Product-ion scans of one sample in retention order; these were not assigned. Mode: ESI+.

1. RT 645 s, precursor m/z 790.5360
* m/z 120.9628, i 14
* m/z 146.9812, i 57
* m/z 164.0089, i 93
* m/z 164.9928, i 14
* m/z 184.0764, i 14
* m/z 341.3093, i 17
* m/z 353.2369, i 24
* m/z 627.5336, i 29
* m/z 649.5108, i 92
* m/z 650.5132, i 46
* m/z 651.5283, i 28
* m/z 721.5762, i 37
* m/z 731.4966, i 22
* m/z 747.4573, i 18
* m/z 747.5071, i 21
* m/z 748.5095, i 19
* m/z 788.5183, i 100
* m/z 790.5271, i 61

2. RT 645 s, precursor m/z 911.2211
* m/z 167.0577, i 16
* m/z 225.0432, i 14
* m/z 239.0951, i 24
* m/z 240.0982, i 11
* m/z 241.0922, i 10
* m/z 299.0610, i 26
* m/z 300.0591, i 11
* m/z 301.0545, i 10
* m/z 355.0704, i 23
* m/z 356.0704, i 19
* m/z 357.0664, i 15
* m/z 359.0272, i 17
* m/z 360.0294, i 16
* m/z 361.0242, i 9
* m/z 429.0885, i 15
* m/z 430.0855, i 16
* m/z 431.0857, i 15
* m/z 911.2204, i 100

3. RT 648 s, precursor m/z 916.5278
* m/z 146.9817, i 26
* m/z 147.9855, i 4
* m/z 575.4896, i 9
* m/z 597.4808, i 25
* m/z 598.4932, i 10
* m/z 599.4936, i 4
* m/z 721.4822, i 26
* m/z 722.4042, i 4
* m/z 722.4830, i 15
* m/z 780.4597, i 10
* m/z 780.5598, i 64
* m/z 781.5100, i 13
* m/z 781.5623, i 41
* m/z 782.5762, i 15
* m/z 912.1217, i 6
* m/z 912.2249, i 43
* m/z 913.2239, i 100
* m/z 914.2127, i 71

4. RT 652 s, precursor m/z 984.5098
* m/z 146.9764, i 20
* m/z 225.0445, i 12
* m/z 239.0949, i 12
* m/z 299.0610, i 18
* m/z 300.0536, i 11
* m/z 301.0548, i 15
* m/z 355.0703, i 16
* m/z 359.0192, i 14
* m/z 429.0799, i 11
* m/z 430.0847, i 10
* m/z 597.4512, i 11
* m/z 597.5036, i 17
* m/z 598.4742, i 10
* m/z 721.4594, i 25
* m/z 722.4598, i 14
* m/z 780.5442, i 100
* m/z 781.5469, i 30
* m/z 782.5600, i 15

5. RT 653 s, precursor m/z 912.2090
* m/z 146.9792, i 14
* m/z 167.0510, i 15
* m/z 239.0933, i 31
* m/z 240.0936, i 15
* m/z 241.0922, i 13
* m/z 299.0530, i 15
* m/z 355.0671, i 21
* m/z 356.0706, i 16
* m/z 357.0637, i 13
* m/z 359.0243, i 23
* m/z 360.0220, i 15
* m/z 361.0243, i 22
* m/z 429.0803, i 13
* m/z 431.0849, i 15
* m/z 597.4832, i 12
* m/z 721.4768, i 14
* m/z 780.5463, i 22
* m/z 912.2078, i 100

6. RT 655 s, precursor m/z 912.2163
* m/z 167.0571, i 13
* m/z 227.0374, i 8
* m/z 239.0960, i 24
* m/z 240.0949, i 9
* m/z 299.0558, i 14
* m/z 300.0598, i 11
* m/z 301.0527, i 7
* m/z 355.0668, i 11
* m/z 356.0686, i 12
* m/z 357.0617, i 12
* m/z 359.0299, i 11
* m/z 360.0274, i 13
* m/z 361.0257, i 12
* m/z 429.0854, i 8
* m/z 430.0877, i 8
* m/z 431.0822, i 13
* m/z 780.5463, i 14
* m/z 912.2134, i 100

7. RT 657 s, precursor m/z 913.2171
* m/z 146.9807, i 18
* m/z 167.0561, i 9
* m/z 168.0558, i 10
* m/z 239.0907, i 10
* m/z 241.0906, i 9
* m/z 300.0601, i 10
* m/z 301.0595, i 10
* m/z 357.0602, i 9
* m/z 359.0359, i 12
* m/z 430.0886, i 11
* m/z 431.0830, i 10
* m/z 575.4512, i 9
* m/z 597.4982, i 16
* m/z 721.4780, i 22
* m/z 780.5491, i 38
* m/z 781.5432, i 19
* m/z 911.2098, i 100
* m/z 913.2169, i 93

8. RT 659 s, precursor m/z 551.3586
* m/z 465.1966, i 84
* m/z 548.6000, i 100

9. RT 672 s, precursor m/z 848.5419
* m/z 146.9811, i 89
* m/z 164.9936, i 8
* m/z 465.2595, i 5
* m/z 575.5002, i 22
* m/z 576.5060, i 5
* m/z 597.3876, i 7
* m/z 597.4839, i 52
* m/z 598.4003, i 6
* m/z 598.4928, i 18
* m/z 721.3676, i 11
* m/z 721.4760, i 54
* m/z 722.4819, i 19
* m/z 780.4407, i 8
* m/z 780.5538, i 100
* m/z 781.4077, i 5
* m/z 781.5601, i 51
* m/z 782.5326, i 11
* m/z 782.5757, i 7

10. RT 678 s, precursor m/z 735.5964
* m/z 95.0781, i 4
* m/z 107.0907, i 4
* m/z 139.1388, i 4
* m/z 149.1387, i 3
* m/z 184.0765, i 50
* m/z 226.9437, i 7
* m/z 237.1073, i 4
* m/z 365.2309, i 6
* m/z 367.2458, i 100
* m/z 368.2445, i 19
* m/z 369.3426, i 4
* m/z 483.9821, i 4
* m/z 732.5281, i 6
* m/z 733.5823, i 10
* m/z 735.5970, i 87

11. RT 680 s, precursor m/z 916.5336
* m/z 146.9578, i 16
* m/z 146.9835, i 56
* m/z 164.9824, i 8
* m/z 575.5027, i 26
* m/z 576.4695, i 7
* m/z 576.5136, i 7
* m/z 597.4878, i 50
* m/z 598.4868, i 21
* m/z 599.5007, i 10
* m/z 721.3763, i 7
* m/z 721.4776, i 61
* m/z 722.4341, i 12
* m/z 722.4925, i 24
* m/z 780.5560, i 100
* m/z 781.5545, i 39
* m/z 782.5693, i 11
* m/z 913.2181, i 8
* m/z 914.2317, i 9

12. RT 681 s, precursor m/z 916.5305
* m/z 146.9804, i 81
* m/z 441.2534, i 7
* m/z 575.5129, i 17
* m/z 576.4937, i 9
* m/z 576.5265, i 9
* m/z 597.4770, i 45
* m/z 598.4772, i 36
* m/z 599.4969, i 6
* m/z 721.3620, i 9
* m/z 721.4753, i 59
* m/z 722.4660, i 21
* m/z 723.4859, i 6
* m/z 780.2919, i 7
* m/z 780.5511, i 100
* m/z 781.4757, i 11
* m/z 781.5533, i 46
* m/z 782.5417, i 13
* m/z 913.2188, i 8

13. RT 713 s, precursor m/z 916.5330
* m/z 146.9578, i 8
* m/z 146.9818, i 67
* m/z 465.2315, i 7
* m/z 575.4498, i 5
* m/z 575.5200, i 11
* m/z 576.5101, i 7
* m/z 597.3961, i 7
* m/z 597.4867, i 47
* m/z 598.4941, i 20
* m/z 599.4988, i 6
* m/z 721.4856, i 46
* m/z 722.4877, i 31
* m/z 780.3751, i 5
* m/z 780.5540, i 100
* m/z 781.3985, i 6
* m/z 781.4792, i 8
* m/z 781.5754, i 59
* m/z 782.5457, i 10

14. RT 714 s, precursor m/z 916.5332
* m/z 146.9604, i 8
* m/z 146.9821, i 56
* m/z 164.9923, i 8
* m/z 356.1069, i 6
* m/z 465.2440, i 7
* m/z 575.5020, i 24
* m/z 576.4884, i 6
* m/z 597.4886, i 58
* m/z 598.4984, i 20
* m/z 599.5009, i 7
* m/z 721.4855, i 67
* m/z 722.4869, i 22
* m/z 723.4667, i 5
* m/z 780.4277, i 9
* m/z 780.5549, i 100
* m/z 781.5621, i 30
* m/z 782.5665, i 16
* m/z 788.5008, i 5

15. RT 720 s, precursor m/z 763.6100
* m/z 120.9680, i 4
* m/z 164.0069, i 48
* m/z 184.0716, i 100
* m/z 185.0756, i 20
* m/z 185.9884, i 5
* m/z 186.0775, i 8
* m/z 341.3001, i 5
* m/z 395.2721, i 60
* m/z 396.2730, i 11
* m/z 439.2151, i 5
* m/z 603.5354, i 17
* m/z 604.5333, i 6
* m/z 621.4943, i 5
* m/z 625.4433, i 5
* m/z 625.4986, i 24
* m/z 626.5023, i 8
* m/z 723.4842, i 21
* m/z 763.6151, i 61

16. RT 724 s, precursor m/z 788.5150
* m/z 120.9641, i 24
* m/z 146.9800, i 17
* m/z 164.0059, i 41
* m/z 167.9832, i 19
* m/z 184.0725, i 97
* m/z 185.9887, i 27
* m/z 226.9476, i 20
* m/z 439.2247, i 15
* m/z 627.5213, i 13
* m/z 649.4634, i 15
* m/z 649.5215, i 64
* m/z 650.5306, i 35
* m/z 729.4810, i 17
* m/z 731.4889, i 12
* m/z 745.4819, i 13
* m/z 747.4914, i 23
* m/z 748.5018, i 14
* m/z 788.5188, i 100

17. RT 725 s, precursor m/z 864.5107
* m/z 146.9855, i 6
* m/z 158.9649, i 6
* m/z 184.0587, i 5
* m/z 185.9915, i 7
* m/z 458.9714, i 7
* m/z 575.5124, i 9
* m/z 589.2554, i 7
* m/z 597.4817, i 6
* m/z 647.4023, i 5
* m/z 721.4744, i 9
* m/z 796.3740, i 13
* m/z 796.5217, i 100
* m/z 797.2764, i 5
* m/z 797.4834, i 21
* m/z 797.5203, i 32
* m/z 798.4630, i 13
* m/z 798.5450, i 13
* m/z 800.5392, i 7

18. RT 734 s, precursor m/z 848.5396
* m/z 146.9819, i 69
* m/z 164.9937, i 8
* m/z 226.9492, i 4
* m/z 465.2345, i 3
* m/z 524.2974, i 3
* m/z 575.5013, i 19
* m/z 576.5059, i 7
* m/z 597.4833, i 56
* m/z 598.4894, i 22
* m/z 599.4839, i 4
* m/z 721.3588, i 6
* m/z 721.4756, i 49
* m/z 722.3766, i 3
* m/z 722.4802, i 27
* m/z 723.4841, i 6
* m/z 780.5509, i 100
* m/z 781.5513, i 43
* m/z 782.5517, i 13

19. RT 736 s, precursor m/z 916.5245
* m/z 146.9825, i 50
* m/z 226.9469, i 12
* m/z 465.2449, i 8
* m/z 575.5076, i 20
* m/z 576.4952, i 6
* m/z 597.3790, i 5
* m/z 597.4883, i 38
* m/z 598.4194, i 6
* m/z 598.4849, i 18
* m/z 721.3677, i 5
* m/z 721.4637, i 34
* m/z 721.4880, i 32
* m/z 722.4694, i 20
* m/z 723.4838, i 5
* m/z 780.5518, i 100
* m/z 781.5583, i 43
* m/z 782.4882, i 7
* m/z 782.5557, i 13

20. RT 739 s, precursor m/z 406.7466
* m/z 124.9996, i 22
* m/z 163.0148, i 46
* m/z 174.9898, i 15
* m/z 181.0252, i 25
* m/z 184.0719, i 44
* m/z 185.0120, i 12
* m/z 189.0051, i 29
* m/z 199.0235, i 9
* m/z 203.0191, i 13
* m/z 225.0412, i 11
* m/z 333.1523, i 29
* m/z 334.1629, i 19
* m/z 335.1634, i 100
* m/z 336.1679, i 28
* m/z 337.1678, i 14
* m/z 351.1605, i 15
* m/z 352.1803, i 10
* m/z 353.1777, i 17

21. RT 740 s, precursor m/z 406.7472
* m/z 124.9985, i 21
* m/z 163.0130, i 47
* m/z 174.9923, i 17
* m/z 181.0277, i 14
* m/z 184.0732, i 45
* m/z 185.0121, i 10
* m/z 189.0059, i 28
* m/z 191.0035, i 11
* m/z 225.0446, i 8
* m/z 255.0674, i 8
* m/z 333.1533, i 24
* m/z 334.1703, i 13
* m/z 335.1649, i 100
* m/z 336.1674, i 21
* m/z 337.1635, i 9
* m/z 351.1637, i 17
* m/z 352.1787, i 9
* m/z 353.1729, i 19

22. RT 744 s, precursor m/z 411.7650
* m/z 124.9994, i 13
* m/z 163.0129, i 17
* m/z 181.0274, i 12
* m/z 184.0730, i 39
* m/z 190.9566, i 12
* m/z 256.0000, i 9
* m/z 319.1912, i 15
* m/z 321.2250, i 13
* m/z 337.2034, i 100
* m/z 338.2085, i 27
* m/z 339.2180, i 44
* m/z 343.1938, i 46
* m/z 344.1939, i 10
* m/z 355.2143, i 18
* m/z 357.2351, i 14
* m/z 359.1626, i 18
* m/z 361.2003, i 24
* m/z 362.1649, i 10

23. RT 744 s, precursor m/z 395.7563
* m/z 163.0137, i 14
* m/z 181.0266, i 7
* m/z 184.0729, i 7
* m/z 190.9630, i 4
* m/z 216.9817, i 5
* m/z 255.9867, i 3
* m/z 256.8886, i 3
* m/z 313.2096, i 4
* m/z 319.1624, i 4
* m/z 319.1960, i 12
* m/z 327.1611, i 3
* m/z 331.2171, i 15
* m/z 337.2027, i 100
* m/z 338.2033, i 7
* m/z 343.1962, i 9
* m/z 344.2047, i 4
* m/z 355.2154, i 16
* m/z 361.2055, i 8

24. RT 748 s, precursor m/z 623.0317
* m/z 269.9368, i 8
* m/z 287.9493, i 7
* m/z 331.9532, i 15
* m/z 351.9592, i 13
* m/z 373.9586, i 7
* m/z 393.9708, i 29
* m/z 413.9734, i 13
* m/z 415.9734, i 14
* m/z 455.9854, i 19
* m/z 457.9746, i 7
* m/z 475.9935, i 25
* m/z 477.9890, i 37
* m/z 478.9785, i 7
* m/z 539.8934, i 5
* m/z 540.0063, i 100
* m/z 541.0085, i 13
* m/z 558.0115, i 30
* m/z 623.0292, i 85

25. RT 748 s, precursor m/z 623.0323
* m/z 125.9901, i 5
* m/z 289.9469, i 6
* m/z 291.9417, i 8
* m/z 331.9529, i 11
* m/z 351.9611, i 6
* m/z 353.9568, i 6
* m/z 373.9650, i 7
* m/z 393.9711, i 24
* m/z 413.9795, i 16
* m/z 415.9707, i 15
* m/z 416.9594, i 6
* m/z 455.9874, i 24
* m/z 475.9915, i 22
* m/z 477.9883, i 34
* m/z 540.0050, i 100
* m/z 541.0118, i 12
* m/z 558.0176, i 32
* m/z 623.0354, i 80

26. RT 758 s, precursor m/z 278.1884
* m/z 105.0704, i 10
* m/z 121.0300, i 7
* m/z 121.9970, i 7
* m/z 137.0143, i 6
* m/z 138.9919, i 8
* m/z 148.9931, i 21
* m/z 149.0235, i 100
* m/z 150.0279, i 13
* m/z 164.9825, i 8
* m/z 167.0282, i 8
* m/z 177.0136, i 7
* m/z 191.0863, i 19
* m/z 192.0882, i 14
* m/z 203.9421, i 7
* m/z 205.1007, i 9
* m/z 206.9747, i 11
* m/z 218.1109, i 6
* m/z 233.1346, i 16

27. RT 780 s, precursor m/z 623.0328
* m/z 289.9413, i 7
* m/z 291.9440, i 7
* m/z 331.9517, i 17
* m/z 333.9508, i 5
* m/z 351.9597, i 10
* m/z 352.9485, i 5
* m/z 373.9671, i 5
* m/z 393.9717, i 22
* m/z 413.9750, i 16
* m/z 415.9728, i 13
* m/z 455.9880, i 23
* m/z 457.9821, i 7
* m/z 475.9940, i 23
* m/z 477.9879, i 38
* m/z 540.0046, i 99
* m/z 541.0075, i 14
* m/z 558.0191, i 35
* m/z 623.0306, i 100

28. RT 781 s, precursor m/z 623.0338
* m/z 125.9891, i 6
* m/z 289.9449, i 9
* m/z 290.9231, i 6
* m/z 329.9599, i 8
* m/z 331.9529, i 12
* m/z 351.9587, i 11
* m/z 393.9704, i 22
* m/z 395.9629, i 6
* m/z 413.9752, i 14
* m/z 415.9688, i 19
* m/z 455.9892, i 19
* m/z 457.9841, i 7
* m/z 475.9908, i 23
* m/z 477.9896, i 43
* m/z 540.0073, i 100
* m/z 541.0103, i 8
* m/z 558.0175, i 36
* m/z 623.0331, i 85

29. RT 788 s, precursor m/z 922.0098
* m/z 149.0272, i 5
* m/z 226.0807, i 6
* m/z 273.9084, i 5
* m/z 301.0501, i 6
* m/z 301.0837, i 13
* m/z 301.1424, i 100
* m/z 302.1426, i 19
* m/z 643.9999, i 7
* m/z 677.9438, i 5
* m/z 922.0095, i 70

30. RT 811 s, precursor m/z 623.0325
* m/z 289.9399, i 7
* m/z 290.9284, i 7
* m/z 331.9566, i 15
* m/z 333.9540, i 6
* m/z 351.9560, i 12
* m/z 393.9704, i 21
* m/z 395.9664, i 5
* m/z 413.9802, i 16
* m/z 415.9690, i 11
* m/z 455.9887, i 26
* m/z 457.9829, i 6
* m/z 475.9960, i 22
* m/z 477.9864, i 42
* m/z 478.9788, i 5
* m/z 540.0052, i 100
* m/z 541.0093, i 14
* m/z 558.0192, i 38
* m/z 623.0336, i 93

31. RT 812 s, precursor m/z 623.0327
* m/z 287.9440, i 7
* m/z 289.9461, i 7
* m/z 290.9234, i 7
* m/z 311.9443, i 6
* m/z 331.9573, i 15
* m/z 351.9590, i 9
* m/z 393.9708, i 31
* m/z 413.9754, i 18
* m/z 415.9690, i 17
* m/z 455.9857, i 21
* m/z 457.9873, i 8
* m/z 475.9947, i 23
* m/z 477.9893, i 43
* m/z 478.9796, i 6
* m/z 540.0068, i 100
* m/z 541.0075, i 17
* m/z 558.0201, i 40
* m/z 623.0320, i 97

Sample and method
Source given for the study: animalia
Instrument: maXis
Preparation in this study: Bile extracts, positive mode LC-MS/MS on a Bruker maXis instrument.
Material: bile
Method: positive mode LC-MS/MS, maXis
Study: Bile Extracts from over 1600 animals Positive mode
